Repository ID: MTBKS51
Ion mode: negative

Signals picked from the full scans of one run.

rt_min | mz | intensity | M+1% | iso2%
11.81 | 267.146 | 6.1e0 | - | -
11.81 | 122.900 | 6.1e0 | - | -
11.82 | 127.873 | 2.0e1 | - | -
11.82 | 172.832 | 1.6e1 | - | -
11.83 | 114.934 | 1.4e1 | - | -
11.83 | 216.852 | 9.3e0 | - | -
11.83 | 187.848 | 7.1e0 | - | -
11.84 | 505.253 | 1.1e1 | - | -
11.84 | 126.877 | 5.1e0 | - | -
11.85 | 125.934 | 2.1e1 | - | -
11.86 | 137.009 | 3.5e1 | - | -
11.86 | 161.865 | 1.4e1 | - | -
11.86 | 153.873 | 8.1e0 | - | -
11.87 | 206.975 | 1.2e1 | - | -
11.87 | 112.988 | 6.1e0 | - | -
11.88 | 170.833 | 2.1e1 | - | -
11.88 | 145.930 | 7.3e0 | - | -
11.90 | 197.813 | 2.3e1 | - | -
11.90 | 112.988 | 6.1e0 | - | -
11.90 | 101.925 | 5.1e0 | - | -
11.91 | 190.923 | 5.1e0 | - | -
11.92 | 162.839 | 3.0e1 | - | -
11.92 | 102.947 | 2.6e1 | - | -
11.92 | 125.875 | 2.9e1 | - | -
11.93 | 117.929 | 2.9e1 | - | -
11.93 | 164.832 | 9.1e0 | - | -
11.93 | 143.864 | 7.1e0 | - | -
11.94 | 205.839 | 5.5e0 | - | -
11.95 | 135.908 | 7.1e0 | - | -
11.96 | 141.873 | 1.2e1 | - | -
11.96 | 135.897 | 6.2e0 | - | -
11.97 | 217.866 | 8.1e0 | - | -
11.97 | 177.853 | 6.1e0 | - | -
11.98 | 199.852 | 9.6e0 | - | -
11.99 | 114.938 | 1.5e1 | - | -
11.99 | 206.978 | 1.2e1 | - | -
11.99 | 485.296 | 1.1e1 | - | -
11.99 | 112.984 | 8.1e0 | - | -
12.00 | 137.012 | 2.4e1 | - | -
12.00 | 127.869 | 1.9e1 | - | -
12.00 | 183.015 | 9.0e0 | - | -
12.00 | 406.285 | 6.0e0 | - | -
12.01 | 170.832 | 2.7e1 | - | -
12.02 | 195.813 | 2.0e1 | - | -
12.02 | 160.844 | 2.4e1 | - | -
12.02 | 118.932 | 1.2e1 | - | -
12.03 | 159.871 | 1.0e1 | - | -
12.03 | 189.859 | 5.3e0 | - | -
12.03 | 151.878 | 3.1e0 | - | -
12.04 | 103.922 | 9.1e0 | - | -
12.04 | 325.181 | 9.1e0 | - | -
12.04 | 178.979 | 7.1e0 | - | -
12.05 | 134.894 | 2.9e1 | - | -
12.05 | 199.849 | 1.4e1 | - | -
12.05 | 143.864 | 8.2e0 | - | -
12.05 | 118.991 | 6.1e0 | - | -
12.05 | 819.453 | 5.1e0 | - | -
12.07 | 195.815 | 1.8e1 | - | -
12.07 | 146.939 | 1.1e1 | - | -
12.08 | 117.927 | 2.5e1 | - | -
12.08 | 159.867 | 1.5e1 | - | -
12.08 | 197.862 | 4.8e0 | - | -
12.08 | 101.940 | 9.1e0 | - | -
12.11 | 207.837 | 9.9e0 | - | -
12.11 | 104.933 | 4.1e0 | - | -
12.12 | 170.836 | 2.7e1 | - | -
12.12 | 168.838 | 1.6e1 | - | -
12.13 | 117.929 | 2.5e1 | - | -
12.13 | 162.839 | 2.1e1 | - | -
12.13 | 485.275 | 2.0e1 | - | -
12.13 | 311.171 | 1.7e1 | - | -
12.14 | 197.809 | 3.3e1 | - | -
12.14 | 381.224 | 5.1e0 | - | -
12.15 | 134.895 | 3.3e1 | - | -
12.15 | 485.285 | 2.1e1 | - | -
12.15 | 144.923 | 1.2e1 | - | -
12.15 | 176.845 | 1.0e1 | - | -
12.15 | 112.987 | 9.1e0 | - | -
12.16 | 125.874 | 2.4e1 | - | -
12.16 | 325.178 | 7.1e0 | - | -
12.16 | 159.861 | 7.1e0 | - | -
12.17 | 125.928 | 2.3e1 | - | -
12.17 | 146.941 | 1.0e1 | - | -
12.19 | 178.978 | 1.2e1 | - | -
12.19 | 145.931 | 8.9e0 | - | -
12.19 | 216.852 | 1.2e1 | - | -
12.20 | 265.145 | 1.3e1 | - | -
12.20 | 445.236 | 1.2e1 | - | -
12.21 | 195.811 | 1.8e1 | - | -
12.21 | 136.895 | 1.5e1 | - | -
12.23 | 199.853 | 1.8e1 | - | -
12.23 | 114.940 | 1.7e1 | - | -
12.23 | 118.931 | 8.6e0 | - | -
12.23 | 219.843 | 5.1e0 | - | -
12.24 | 159.867 | 1.2e1 | - | -
12.24 | 174.833 | 9.7e0 | - | -
12.24 | 272.794 | 8.1e0 | - | -
12.24 | 309.178 | 9.1e0 | - | -
12.25 | 143.866 | 5.1e0 | - | -
12.25 | 177.846 | 5.1e0 | - | -
